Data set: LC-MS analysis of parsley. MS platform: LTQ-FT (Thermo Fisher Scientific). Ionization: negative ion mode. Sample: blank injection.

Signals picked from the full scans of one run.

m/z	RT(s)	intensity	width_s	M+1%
690.635	116	8.3e2	60	-
581.594	119	1.3e3	21	-
613.912	121	9.1e2	26	-
480.458	121	8.2e2	26	-
581.606	124	1.3e3	18	-
650.032	127	1.0e3	13	-
613.919	127	7.0e2	26	-
581.585	137	1.3e3	20	-
650.003	139	1.3e3	22	-
736.668	139	9.3e2	26	-
480.440	139	9.1e2	20	-
552.506	139	7.0e2	22	-
581.577	142	1.3e3	24	-
526.192	142	1.3e3	17	-
613.886	142	9.8e2	20	-
581.564	149	1.2e3	17	-
526.179	149	1.1e3	28	-
649.982	149	1.1e3	12	-
613.874	149	8.3e2	22	-
736.644	149	8.0e2	14	-
690.604	149	7.6e2	10	-
581.551	152	9.5e2	16	-
526.197	154	9.5e2	19	-
526.194	158	1.3e3	14	-
480.441	158	9.7e2	16	-
736.666	158	8.2e2	40	-
526.204	163	1.1e3	44	-
650.016	163	1.1e3	15	-
613.905	163	9.1e2	15	-
690.640	163	8.1e2	12	-
736.682	163	7.9e2	26	-
1105.013	163	7.4e2	18	-
581.593	165	1.3e3	15	-
480.448	165	8.6e2	19	-
552.514	165	7.0e2	15	-
581.601	170	1.2e3	13	-
526.212	170	1.1e3	34	-
1381.267	170	8.4e2	18	-
650.024	173	1.2e3	26	-
526.224	189	1.2e3	32	-
480.470	191	8.5e2	17	-
581.617	194	1.3e3	24	-
650.040	194	1.2e3	35	-
526.231	194	1.1e3	15	-
1381.310	194	8.8e2	21	-
613.928	194	8.2e2	19	-
1105.049	194	7.0e2	16	-
581.626	197	7.7e2	29	-
480.466	199	7.3e2	13	-
581.632	202	7.7e2	16	-
650.051	204	8.3e2	27	-
581.605	213	1.4e3	41	-
526.215	213	1.3e3	22	-
650.028	213	1.2e3	22	-
613.917	213	9.9e2	11	-
480.456	213	9.8e2	14	-
736.694	213	8.6e2	19	-
526.226	215	7.6e2	14	-
480.460	218	9.1e2	24	-
581.572	224	1.3e3	27	-
649.990	224	1.2e3	24	-
736.660	224	8.6e2	13	-
613.881	231	9.3e2	21	-
526.184	234	1.1e3	13	-
480.431	234	8.9e2	10	-
526.204	242	8.5e2	27	-
526.220	244	1.0e3	10	-
736.699	244	7.9e2	38	-
581.613	247	1.1e3	18	-
650.036	247	1.0e3	23	-
1381.290	247	8.6e2	16	-
581.624	249	1.0e3	13	-
650.049	249	9.4e2	11	-
526.228	249	8.3e2	21	-
526.234	253	8.8e2	16	-
480.475	253	7.2e2	13	-
736.721	253	7.1e2	11	-
613.921	255	8.5e2	33	-
650.028	260	1.2e3	20	-
690.653	260	7.7e2	15	-
1381.269	265	8.7e2	41	-
526.204	272	1.1e3	46	-
581.585	272	1.1e3	18	-
526.198	272	1.0e3	16	-
1381.242	272	8.4e2	26	-
613.902	275	8.3e2	18	-
650.017	277	1.1e3	28	-
480.449	277	8.4e2	21	-
1105.004	277	7.1e2	21	-
613.917	286	1.0e3	44	-
581.612	288	1.3e3	57	-
650.036	288	1.2e3	52	-
526.221	288	1.2e3	43	-
736.706	288	9.1e2	52	-
480.467	288	9.0e2	8	-
480.462	301	9.3e2	31	-
480.455	305	8.4e2	42	-
690.644	305	8.0e2	28	-
581.601	308	1.4e3	42	-
650.022	308	1.3e3	36	-
526.211	308	1.1e3	18	-
736.687	308	8.8e2	18	-
613.909	308	8.5e2	28	-
352.854	319	7.0e2	28	-
581.620	322	1.3e3	23	-
650.045	322	1.2e3	23	-
526.226	322	1.0e3	23	-
1381.292	322	8.8e2	47	-
480.472	322	8.6e2	16	-
613.925	322	8.4e2	26	-
690.663	322	7.3e2	39	-
552.541	322	7.1e2	26	-
190.928	324	9.7e2	18	-
480.465	324	7.2e2	51	-
581.595	334	1.3e3	22	-
650.010	334	1.2e3	13	-
736.676	334	7.9e2	22	-
1381.251	337	8.2e2	17	-
526.224	344	8.0e2	30	-
650.020	352	1.1e3	15	-
1381.272	352	8.9e2	34	-
190.929	352	7.2e2	69	-
736.692	354	8.5e2	38	-
690.651	354	7.6e2	24	-
480.459	354	7.0e2	22	-
1105.027	354	7.0e2	26	-
581.605	357	1.2e3	25	-
526.216	357	1.0e3	25	-
352.853	357	8.6e2	32	-
581.630	365	1.1e3	21	-
650.056	370	1.2e3	29	-
526.235	370	1.2e3	26	-
190.928	370	9.8e2	89	-
613.942	370	9.7e2	29	-
480.472	370	9.1e2	21	-
352.854	370	7.5e2	36	-
581.610	373	1.1e3	26	-
690.684	375	7.7e2	23	-
613.929	378	8.2e2	30	-
581.634	380	1.1e3	28	-
526.242	380	9.9e2	12	-
736.732	380	7.5e2	12	-
480.483	380	7.4e2	26	-
480.467	383	8.6e2	12	-
480.453	390	9.9e2	13	-
526.228	393	1.0e3	49	-
480.470	393	9.4e2	23	-
1365.975	393	7.8e2	106	-
690.670	393	7.4e2	56	-
1381.291	396	9.3e2	37	-
581.609	401	1.3e3	12	-
526.220	401	1.2e3	15	-
480.461	401	9.2e2	15	-
581.641	406	8.7e2	22	-
736.690	408	9.8e2	30	-
480.453	408	8.0e2	12	-
1105.015	408	7.1e2	23	-
650.051	411	7.5e2	12	-
650.032	418	1.3e3	30	-
526.222	418	1.2e3	15	-
613.921	418	1.0e3	30	-
1105.043	418	7.8e2	20	-
581.599	426	1.1e3	27	-
650.021	426	9.4e2	20	-
613.910	426	8.7e2	40	-
526.205	426	7.1e2	15	-
581.607	433	1.5e3	32	-
480.459	433	9.6e2	27	-
552.529	433	7.5e2	30	-
442.022	433	7.3e2	27	-
650.041	438	9.0e2	22	-
526.232	443	9.8e2	20	-
480.477	443	7.4e2	10	-
581.588	448	8.8e2	10	-
526.211	450	1.2e3	60	-
307.856	450	7.8e2	91	-
736.696	453	8.8e2	35	-
581.608	456	1.3e3	28	-
526.216	456	1.2e3	35	-
480.460	456	8.6e2	30	-
1381.276	461	8.9e2	63	-
526.203	463	1.1e3	18	-
526.225	471	9.9e2	9	-
526.193	478	1.0e3	28	-
613.884	483	7.2e2	20	-
190.928	483	7.1e2	18	-
581.586	488	1.0e3	23	-
736.683	493	7.5e2	48	-
581.596	496	1.2e3	73	-
581.606	498	1.4e3	25	-
613.916	498	8.9e2	13	-
480.460	498	7.8e2	23	-
581.614	504	1.1e3	21	-
613.923	504	7.5e2	13	-
190.928	516	8.2e2	43	-
480.437	516	8.2e2	43	-
526.192	522	1.1e3	36	-
1381.217	522	9.0e2	31	-
526.197	527	9.6e2	20	-
581.584	529	1.2e3	25	-
